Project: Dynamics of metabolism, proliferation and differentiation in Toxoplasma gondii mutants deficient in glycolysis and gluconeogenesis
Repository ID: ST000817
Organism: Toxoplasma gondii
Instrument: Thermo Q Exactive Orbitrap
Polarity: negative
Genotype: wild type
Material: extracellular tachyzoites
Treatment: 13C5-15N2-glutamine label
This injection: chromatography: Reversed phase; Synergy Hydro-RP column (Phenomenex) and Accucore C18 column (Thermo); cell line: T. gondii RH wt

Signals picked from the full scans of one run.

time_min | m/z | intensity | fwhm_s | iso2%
17.54 | 119.946 | 9.0e4 | 44 | -
17.54 | 124.954 | 4.1e4 | 3 | -
17.54 | 325.873 | 3.5e4 | 1 | -
17.54 | 173.828 | 9.4e4 | 38 | -
17.54 | 138.859 | 6.3e4 | 10 | -
17.54 | 678.979 | 4.4e4 | 4 | -
17.54 | 142.948 | 3.9e4 | 22 | -
17.54 | 584.247 | 3.8e4 | 8 | -
17.54 | 641.540 | 6.8e4 | 41 | -
17.54 | 168.989 | 6.3e4 | 10 | -
17.54 | 593.278 | 4.9e4 | 17 | -
17.54 | 266.804 | 4.0e4 | 18 | -
17.54 | 225.113 | 4.0e4 | 8 | -
17.54 | 120.896 | 3.9e4 | 6 | -
17.54 | 133.013 | 3.8e4 | 10 | -
17.54 | 137.917 | 3.4e4 | 5 | -
17.54 | 350.209 | 3.3e4 | 8 | -
17.54 | 278.829 | 3.2e4 | 7 | -
17.55 | 135.970 | 3.5e5 | 87 | -
17.55 | 193.086 | 4.0e4 | 4 | -
17.55 | 155.034 | 3.9e4 | 15 | -
17.55 | 351.158 | 3.6e4 | 3 | -
17.55 | 135.044 | 3.6e4 | 4 | -
17.55 | 225.061 | 3.5e4 | 3 | -
17.55 | 593.349 | 6.0e4 | 35 | -
17.55 | 212.979 | 4.5e4 | 13 | -
17.55 | 144.044 | 3.6e4 | 6 | -
17.55 | 537.191 | 3.2e4 | 6 | -
17.56 | 213.113 | 6.0e4 | 33 | -
17.56 | 201.076 | 5.1e4 | 6 | -
17.56 | 428.188 | 4.7e4 | 5 | -
17.56 | 215.092 | 3.5e4 | 16 | -
17.56 | 223.927 | 3.5e4 | 4 | -
17.56 | 166.050 | 3.4e4 | 5 | -
17.57 | 369.301 | 3.7e4 | 7 | -
17.57 | 118.899 | 1.2e5 | 3 | -
17.57 | 514.305 | 9.7e4 | 49 | -
17.57 | 125.928 | 6.0e4 | 3 | -
17.57 | 618.525 | 4.3e4 | 11 | -
17.58 | 135.894 | 2.8e5 | 44 | -
17.58 | 383.190 | 9.1e4 | 14 | -
17.58 | 470.278 | 7.7e4 | 38 | -
17.58 | 241.144 | 3.8e4 | 5 | -
17.58 | 530.286 | 3.7e4 | 2 | -
17.58 | 139.006 | 3.5e5 | 38 | -
17.58 | 141.055 | 4.7e4 | 11 | -
17.58 | 182.988 | 4.4e4 | 7 | -
17.58 | 125.023 | 3.6e4 | 8 | -
17.58 | 270.943 | 9.8e4 | 77 | -
17.58 | 409.278 | 3.7e4 | 5 | -
17.58 | 255.233 | 3.4e4 | 14 | -
17.59 | 127.003 | 3.7e4 | 14 | -
17.59 | 614.278 | 3.7e4 | 6 | -
17.59 | 107.955 | 3.4e4 | 3 | -
17.60 | 269.212 | 9.8e4 | 39 | -
17.60 | 185.932 | 4.5e4 | 29 | -
17.60 | 147.029 | 3.4e4 | 7 | -
17.60 | 349.206 | 1.4e5 | 21 | -
17.60 | 658.265 | 4.9e4 | 9 | -
17.60 | 706.958 | 3.8e4 | 7 | -
17.60 | 351.158 | 3.5e4 | 5 | -
17.61 | 591.281 | 8.3e4 | 41 | -
17.61 | 168.989 | 6.1e4 | 5 | -
17.61 | 686.570 | 5.6e4 | 6 | -
17.61 | 283.264 | 5.3e4 | 17 | -
17.61 | 107.024 | 3.7e4 | 5 | -
17.61 | 480.326 | 3.7e4 | 2 | -
17.62 | 337.206 | 1.3e5 | 16 | -
17.62 | 163.949 | 6.7e4 | 42 | -
17.62 | 119.975 | 4.5e4 | 23 | -
17.62 | 611.321 | 4.0e4 | 4 | -
17.62 | 665.293 | 3.3e4 | 2 | -
17.62 | 291.200 | 6.1e4 | 30 | -
17.62 | 121.028 | 2.1e5 | 683 | -
17.62 | 568.327 | 9.2e4 | 33 | -
17.62 | 353.216 | 4.5e4 | 31 | -
17.62 | 108.005 | 4.4e4 | 12 | -
17.62 | 673.482 | 4.0e4 | 17 | -
17.62 | 857.677 | 3.9e4 | 14 | -
17.62 | 298.887 | 3.6e4 | 6 | -
17.62 | 403.889 | 3.3e4 | 3 | -
17.63 | 427.234 | 2.1e5 | 54 | -
17.63 | 145.923 | 2.0e5 | 49 | -
17.63 | 139.943 | 1.3e5 | 36 | -
17.63 | 132.899 | 1.3e5 | 34 | -
17.63 | 137.891 | 9.6e4 | 31 | -
17.63 | 229.181 | 6.8e4 | 6 | -
17.63 | 146.921 | 6.2e4 | 24 | -
17.63 | 257.176 | 6.1e4 | 16 | -
17.63 | 526.332 | 4.8e4 | 14 | -
17.63 | 194.837 | 4.7e4 | 10 | -
17.63 | 495.248 | 4.3e4 | 3 | -
17.63 | 494.309 | 1.3e5 | 53 | -
17.63 | 192.840 | 1.2e5 | 68 | -
17.63 | 889.574 | 4.3e4 | 10 | -
17.63 | 367.231 | 4.3e4 | 3 | -
17.63 | 144.991 | 3.7e4 | 8 | -
17.63 | 146.982 | 3.4e4 | 4 | -
17.64 | 943.510 | 4.8e4 | 7 | -
17.64 | 134.048 | 4.4e4 | 5 | -
17.64 | 270.798 | 4.0e4 | 13 | -
17.64 | 475.322 | 3.3e4 | 2 | -
17.64 | 171.831 | 3.5e5 | 76 | -
17.64 | 615.524 | 3.3e5 | 53 | -
17.64 | 661.548 | 1.4e5 | 12 | -
17.64 | 159.075 | 8.4e4 | 37 | -
17.64 | 173.978 | 8.3e4 | 12 | -
17.64 | 642.543 | 7.1e4 | 43 | -
17.64 | 140.034 | 5.6e4 | 10 | -
17.64 | 410.292 | 4.3e4 | 2 | -
17.64 | 694.349 | 4.3e4 | 2 | -
17.64 | 315.254 | 4.0e4 | 3 | -
17.64 | 635.339 | 3.7e4 | 4 | -
17.64 | 194.988 | 3.6e4 | 2 | -
17.64 | 297.207 | 3.4e4 | 3 | -
17.64 | 162.019 | 3.3e4 | 3 | -
17.65 | 118.926 | 1.7e5 | 42 | -
17.65 | 184.934 | 1.4e5 | 36 | -
17.65 | 129.018 | 8.5e4 | 5 | -
17.65 | 230.986 | 3.6e4 | 12 | -
17.65 | 498.180 | 3.4e4 | 10 | -
17.65 | 435.252 | 3.4e4 | 7 | -
17.65 | 145.991 | 3.4e4 | 6 | -
17.65 | 741.510 | 3.3e4 | 7 | -
17.65 | 682.592 | 1.1e5 | 57 | -
17.65 | 194.905 | 8.0e4 | 40 | -
17.65 | 165.018 | 7.1e4 | 79 | -
17.65 | 228.798 | 3.9e4 | 6 | -
17.65 | 121.943 | 3.5e4 | 7 | -
17.66 | 644.307 | 5.8e4 | 14 | -
17.66 | 662.551 | 5.0e4 | 15 | -
17.66 | 184.915 | 4.9e4 | 12 | -
17.66 | 663.317 | 3.7e4 | 6 | -
17.66 | 288.102 | 3.5e4 | 3 | -
17.66 | 201.906 | 3.5e4 | 2 | -
17.66 | 472.347 | 3.2e4 | 3 | -
17.66 | 141.967 | 1.6e5 | 64 | -
17.66 | 692.620 | 6.2e4 | 18 | -
17.66 | 337.142 | 4.1e4 | 11 | -
17.66 | 211.097 | 3.2e4 | 13 | -
17.67 | 669.580 | 1.4e5 | 15 | -
17.67 | 311.223 | 5.2e4 | 4 | -
17.67 | 221.908 | 4.3e4 | 30 | -
17.67 | 255.233 | 3.3e4 | 3 | -
17.67 | 558.315 | 9.8e4 | 19 | -
17.67 | 257.212 | 7.6e4 | 10 | -
17.67 | 258.995 | 3.5e4 | 4 | -
17.67 | 137.023 | 1.4e5 | 475 | -
17.67 | 146.965 | 3.8e4 | 16 | -
17.67 | 124.954 | 3.7e4 | 10 | -
17.67 | 210.936 | 3.6e4 | 7 | -
17.68 | 158.974 | 1.9e5 | 46 | -
17.68 | 708.590 | 4.0e4 | 18 | -
17.68 | 774.945 | 5.3e4 | 9 | -
17.68 | 614.279 | 3.7e4 | 6 | -
17.68 | 193.035 | 3.6e4 | 8 | -
17.68 | 662.504 | 3.3e4 | 5 | -
17.69 | 397.159 | 1.1e5 | 20 | -
17.69 | 280.983 | 4.7e4 | 5 | -
17.69 | 267.914 | 4.4e4 | 8 | -
17.69 | 229.144 | 3.6e4 | 3 | -
17.69 | 114.933 | 2.5e5 | 47 | -
17.69 | 137.046 | 6.1e4 | 60 | -
17.69 | 159.938 | 4.7e4 | 29 | -
17.69 | 702.323 | 3.8e4 | 1 | -
17.69 | 163.039 | 3.5e4 | 6 | -
17.69 | 649.337 | 3.4e4 | 4 | -
17.69 | 184.937 | 3.3e4 | 10 | -
17.70 | 556.318 | 2.9e5 | 24 | -
17.70 | 341.196 | 1.3e5 | 33 | -
17.70 | 617.368 | 9.0e4 | 36 | -
17.70 | 455.285 | 7.7e4 | 43 | -
17.70 | 446.198 | 7.1e4 | 4 | -
17.70 | 624.305 | 6.3e4 | 13 | -
17.70 | 751.486 | 5.1e4 | 8 | -
17.70 | 367.231 | 4.8e4 | 17 | -
17.70 | 911.566 | 4.6e4 | 7 | -
17.70 | 559.319 | 4.2e4 | 5 | -
17.70 | 123.019 | 3.4e4 | 6 | -
17.70 | 113.925 | 2.3e5 | 41 | -
17.70 | 199.097 | 8.2e4 | 53 | -
17.70 | 226.830 | 5.5e4 | 10 | -
17.70 | 181.071 | 4.1e4 | 12 | -
17.70 | 140.034 | 3.7e4 | 32 | -
17.70 | 243.124 | 3.3e4 | 5 | -
17.71 | 283.192 | 3.9e4 | 2 | -
17.71 | 193.086 | 3.5e4 | 4 | -
17.71 | 699.498 | 3.9e4 | 13 | -
17.71 | 186.103 | 3.5e4 | 5 | -
17.71 | 142.928 | 9.0e4 | 41 | -
17.71 | 144.991 | 3.9e4 | 2 | -
17.72 | 341.206 | 6.7e4 | 25 | -
17.72 | 683.595 | 6.2e4 | 22 | -
17.72 | 156.920 | 5.4e4 | 20 | -
17.72 | 119.923 | 5.3e4 | 21 | -
17.72 | 804.576 | 4.8e4 | 8 | -
17.72 | 723.499 | 4.3e4 | 7 | -
17.72 | 155.905 | 3.8e4 | 2 | -
17.72 | 279.233 | 3.7e4 | 5 | -
17.72 | 146.982 | 3.7e4 | 2 | -
17.72 | 261.770 | 3.3e4 | 6 | -
17.72 | 129.018 | 7.7e4 | 3 | -
17.73 | 135.030 | 4.6e4 | 16 | -
17.73 | 635.338 | 4.0e4 | 2 | -
17.73 | 502.340 | 3.5e5 | 111 | -
17.73 | 513.303 | 2.5e5 | 63 | -
17.73 | 445.255 | 1.2e5 | 82 | -
17.73 | 618.478 | 7.7e4 | 33 | -
17.73 | 262.976 | 6.4e4 | 74 | -
17.73 | 153.018 | 3.9e4 | 40 | -
17.73 | 682.558 | 3.5e4 | 8 | -
17.74 | 576.359 | 3.7e5 | 94 | -
17.74 | 454.290 | 3.0e5 | 99 | -
17.74 | 493.300 | 2.8e5 | 71 | -
17.74 | 181.939 | 6.6e4 | 34 | -
17.74 | 564.322 | 4.9e4 | 10 | -
17.74 | 179.879 | 4.0e4 | 8 | -
17.74 | 280.983 | 3.4e4 | 13 | -
17.75 | 605.358 | 9.6e4 | 16 | -
17.75 | 407.282 | 4.8e4 | 20 | -
17.75 | 375.291 | 3.8e4 | 7 | -
17.75 | 495.311 | 3.6e4 | 2 | -
17.75 | 223.905 | 3.4e4 | 4 | -
17.75 | 184.991 | 4.6e4 | 28 | -
17.76 | 117.924 | 5.9e4 | 16 | -
17.76 | 543.350 | 4.6e4 | 23 | -
17.76 | 216.853 | 4.2e4 | 24 | -
17.76 | 240.929 | 3.8e4 | 4 | -
17.76 | 179.055 | 4.1e4 | 13 | -
17.76 | 298.006 | 3.6e4 | 12 | -
17.76 | 492.347 | 3.4e4 | 2 | -
17.77 | 144.991 | 3.3e4 | 8 | -
17.77 | 356.187 | 7.7e4 | 6 | -
17.77 | 337.142 | 3.5e4 | 3 | -
17.77 | 231.937 | 3.4e4 | 7 | -
17.78 | 178.061 | 9.2e4 | 17 | -
17.78 | 199.929 | 9.6e4 | 12 | -
17.78 | 129.018 | 8.9e4 | 2 | -
17.78 | 152.886 | 7.8e4 | 3 | -
17.78 | 852.957 | 3.8e4 | 6 | -
17.79 | 227.201 | 5.4e4 | 8 | -
17.79 | 142.948 | 4.1e4 | 16 | -
17.79 | 248.856 | 5.2e4 | 40 | -
17.79 | 138.909 | 4.6e4 | 28 | -
17.79 | 383.353 | 4.3e4 | 19 | -
17.79 | 232.932 | 3.3e4 | 4 | -
17.79 | 139.006 | 2.6e5 | 17 | -
17.79 | 162.019 | 3.4e4 | 4 | -
17.80 | 563.345 | 2.3e5 | 64 | -
17.80 | 271.192 | 3.7e4 | 12 | -
17.80 | 215.009 | 6.9e4 | 5 | -
17.80 | 146.982 | 3.5e4 | 7 | -
17.80 | 167.034 | 3.3e4 | 9 | -
17.81 | 133.922 | 5.1e4 | 22 | -
17.81 | 168.029 | 4.0e4 | 3 | -
17.81 | 327.870 | 3.4e4 | 6 | -
17.81 | 409.279 | 3.4e4 | 14 | -
17.81 | 172.087 | 3.2e4 | 8 | -
17.81 | 129.018 | 8.3e4 | 4 | -
17.81 | 158.900 | 5.7e4 | 33 | -
17.82 | 454.166 | 1.0e5 | 29 | -
17.82 | 475.175 | 3.7e4 | 9 | -
17.82 | 176.883 | 3.5e4 | 7 | -
17.82 | 117.055 | 1.3e5 | 174 | -
17.83 | 215.092 | 3.7e4 | 7 | -
17.83 | 180.077 | 3.4e4 | 3 | -
17.83 | 199.133 | 3.3e4 | 6 | -
17.83 | 480.326 | 3.2e4 | 3 | -
17.84 | 616.372 | 1.8e5 | 65 | -
17.84 | 503.342 | 1.2e5 | 91 | -
17.84 | 125.928 | 6.9e4 | 2 | -
17.84 | 641.322 | 6.7e4 | 17 | -
17.84 | 570.327 | 4.8e4 | 3 | -
17.84 | 658.266 | 3.4e4 | 3 | -
17.84 | 118.932 | 5.3e4 | 29 | -
17.84 | 137.917 | 4.1e4 | 2 | -
17.84 | 313.239 | 3.9e4 | 26 | -
17.84 | 162.019 | 3.6e4 | 6 | -
17.84 | 857.677 | 3.5e4 | 6 | -
17.84 | 569.329 | 3.3e4 | 5 | -
17.85 | 542.354 | 1.6e5 | 59 | -
17.85 | 707.460 | 4.1e4 | 29 | -
17.85 | 155.905 | 3.3e4 | 5 | -
17.85 | 143.964 | 6.2e4 | 41 | -
17.85 | 842.972 | 4.5e4 | 5 | -
17.85 | 342.265 | 3.9e4 | 5 | -
17.85 | 241.144 | 3.5e4 | 7 | -
17.86 | 118.923 | 3.6e5 | 68 | -
17.86 | 245.104 | 1.6e5 | 155 | -
17.86 | 117.918 | 1.6e5 | 43 | -
17.86 | 223.927 | 4.6e4 | 7 | -
17.87 | 191.007 | 1.5e5 | 59 | -
17.87 | 640.320 | 1.3e5 | 38 | -
17.87 | 518.335 | 7.9e4 | 29 | -
17.87 | 101.980 | 6.5e4 | 24 | -
17.87 | 399.156 | 4.2e4 | 15 | -
17.87 | 209.955 | 3.5e4 | 16 | -
17.87 | 197.118 | 3.4e4 | 7 | -
17.87 | 381.232 | 6.1e4 | 13 | -
17.87 | 151.025 | 4.2e4 | 22 | -
17.88 | 335.902 | 5.1e4 | 31 | -
17.88 | 129.018 | 7.6e4 | 2 | -
17.88 | 326.982 | 5.1e4 | 11 | -
17.90 | 152.885 | 3.7e4 | 3 | -
17.90 | 137.035 | 4.3e4 | 24 | -
17.90 | 644.307 | 3.4e4 | 8 | -
17.91 | 466.294 | 4.0e4 | 12 | -
17.91 | 642.319 | 3.5e4 | 9 | -
17.91 | 446.259 | 3.5e4 | 3 | -
17.91 | 172.087 | 3.3e4 | 6 | -
17.91 | 173.895 | 1.6e5 | 3 | -
17.91 | 485.283 | 4.9e4 | 23 | -
17.91 | 694.349 | 3.8e4 | 7 | -
17.92 | 693.347 | 7.0e4 | 16 | -
17.92 | 471.241 | 5.7e4 | 21 | -
17.93 | 491.306 | 1.9e5 | 86 | -
17.93 | 653.302 | 5.7e4 | 15 | -
17.94 | 160.935 | 1.3e5 | 55 | -
17.94 | 708.590 | 3.5e4 | 11 | -
17.94 | 253.145 | 3.3e4 | 20 | -
17.94 | 225.113 | 4.5e4 | 18 | -
17.94 | 665.569 | 4.4e4 | 15 | -
17.95 | 589.336 | 8.8e4 | 17 | -
17.95 | 515.317 | 6.3e4 | 10 | -
17.95 | 564.343 | 8.4e4 | 42 | -
17.95 | 618.525 | 4.7e4 | 7 | -
17.95 | 244.985 | 4.4e4 | 36 | -
17.96 | 521.275 | 5.4e4 | 19 | -
17.96 | 211.133 | 3.6e4 | 7 | -
17.96 | 667.312 | 3.3e4 | 3 | -
17.97 | 129.018 | 7.3e4 | 2 | -
17.97 | 994.939 | 6.1e4 | 24 | -
17.97 | 166.050 | 3.7e4 | 12 | -
17.97 | 193.035 | 3.5e4 | 3 | -
17.99 | 129.018 | 5.5e4 | 2 | -
17.99 | 465.334 | 5.0e4 | 9 | -
17.99 | 321.244 | 9.0e4 | 7 | -
17.99 | 422.286 | 3.4e4 | 7 | -
18.00 | 211.097 | 4.1e4 | 29 | -
18.00 | 664.566 | 9.2e4 | 14 | -
18.00 | 428.242 | 9.6e4 | 21 | -
18.00 | 398.234 | 4.7e4 | 6 | -
18.01 | 257.212 | 6.6e4 | 11 | -
18.01 | 144.044 | 3.2e4 | 25 | -
18.01 | 472.232 | 2.6e5 | 78 | -
18.01 | 132.922 | 2.1e5 | 7 | -
18.01 | 225.061 | 3.6e4 | 4 | -
18.02 | 175.098 | 3.6e4 | 6 | -
18.02 | 129.018 | 6.4e4 | 2 | -
18.02 | 431.321 | 4.4e4 | 9 | -
18.03 | 420.289 | 1.2e5 | 7 | -
18.03 | 504.335 | 6.2e4 | 41 | -
18.03 | 125.023 | 3.5e4 | 5 | -
18.03 | 104.953 | 8.6e4 | 45 | -
18.03 | 219.984 | 8.3e4 | 32 | -
18.03 | 578.356 | 7.2e4 | 48 | -
18.03 | 114.989 | 3.6e4 | 14 | -
18.04 | 469.329 | 7.2e4 | 5 | -
18.04 | 123.910 | 6.7e4 | 21 | -
18.04 | 403.889 | 4.6e4 | 10 | -
18.04 | 210.936 | 4.2e4 | 20 | -
18.04 | 845.952 | 7.7e4 | 12 | -
18.04 | 228.903 | 7.0e4 | 22 | -
18.04 | 430.318 | 1.6e5 | 9 | -
18.04 | 944.942 | 1.2e5 | 18 | -
18.04 | 397.169 | 8.8e4 | 7 | -
18.04 | 601.308 | 5.7e4 | 13 | -
18.04 | 654.336 | 3.8e4 | 8 | -
18.04 | 135.044 | 3.2e4 | 48 | -
18.05 | 731.632 | 5.1e4 | 12 | -
18.05 | 611.321 | 5.1e4 | 24 | -
18.06 | 345.930 | 1.0e5 | 28 | -
18.06 | 337.899 | 3.7e4 | 21 | -
18.06 | 250.854 | 8.4e4 | 62 | -
18.07 | 134.046 | 1.0e5 | 149 | -
18.07 | 277.943 | 8.1e4 | 41 | -
18.07 | 102.956 | 1.8e5 | 64 | -
18.07 | 423.947 | 1.1e5 | 18 | -
18.07 | 911.567 | 5.3e4 | 19 | -
18.07 | 282.252 | 3.7e4 | 20 | -
18.07 | 475.175 | 3.3e4 | 13 | -
18.08 | 521.334 | 9.0e4 | 7 | -
18.08 | 450.300 | 1.7e5 | 24 | -
18.08 | 723.498 | 4.5e4 | 21 | -
18.08 | 471.877 | 4.1e4 | 26 | -
18.08 | 162.019 | 3.9e4 | 3 | -
18.08 | 426.172 | 2.1e5 | 14 | -
18.08 | 625.553 | 1.7e5 | 21 | -
18.08 | 287.972 | 1.4e5 | 22 | -
18.08 | 121.912 | 1.3e5 | 21 | -
18.08 | 638.531 | 1.1e5 | 9 | -
18.08 | 382.177 | 8.4e4 | 11 | -
18.08 | 374.328 | 6.3e4 | 19 | -
18.08 | 129.018 | 6.3e4 | 3 | -
18.08 | 288.859 | 4.3e4 | 16 | -
18.08 | 125.023 | 3.6e4 | 32 | -
18.08 | 167.070 | 3.2e4 | 39 | -
18.09 | 577.361 | 1.6e5 | 66 | -
18.09 | 775.550 | 1.3e5 | 22 | -
18.09 | 673.482 | 5.1e4 | 16 | -
